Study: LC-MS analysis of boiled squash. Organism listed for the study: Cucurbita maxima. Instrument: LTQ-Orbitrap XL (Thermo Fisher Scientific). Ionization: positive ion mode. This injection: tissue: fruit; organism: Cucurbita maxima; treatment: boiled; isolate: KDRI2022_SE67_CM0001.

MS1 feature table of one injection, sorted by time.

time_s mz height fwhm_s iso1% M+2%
1455 689.279 2.1e5 9 34 -
1455 468.186 1.8e5 9 25 -
1455 712.355 1.2e5 9 35 -
1455 485.213 9.2e4 9 25 -
1457 303.159 5.2e5 8 19 -
1457 500.249 4.0e5 8 26 -
1457 221.081 2.1e5 8 11 -
1457 483.222 1.4e5 8 30 -
1457 505.204 8.4e4 8 29 -
1459 321.170 9.8e4 8 - -
1459 573.208 6.3e4 8 - -
1460 424.218 3.5e5 8 17 -
1460 389.180 2.6e5 8 20 -
1460 429.173 7.6e4 8 - -
1462 428.249 8.9e4 8 21 -
1464 202.144 1.9e5 8 - -
1464 383.206 1.3e5 8 23 -
1464 247.201 7.5e4 8 - -
1464 333.206 6.1e4 10 - -
1465 526.218 1.3e5 9 26 -
1465 184.133 6.0e4 8 - -
1469 132.004 2.9e5 325 - -
1469 515.249 7.1e4 9 - -
1469 536.285 6.4e4 9 - -
1471 479.189 9.0e4 12 23 -
1471 251.128 6.8e4 7 - -
1471 502.264 6.1e4 10 - -
1471 448.218 6.0e4 7 - -
1472 235.175 1.6e5 38 - -
1472 484.275 1.3e5 12 24 -
1476 445.204 2.5e5 9 20 -
1476 295.102 2.5e5 9 11 -
1476 468.280 1.4e5 7 21 -
1476 1021.523 8.8e4 9 99 -
1477 213.148 7.7e4 9 - -
1481 455.191 3.3e5 8 21 -
1481 209.117 1.2e5 9 - -
1481 415.196 9.6e4 9 - -
1486 235.186 1.4e5 23 - -
1486 515.248 9.8e4 10 29 -
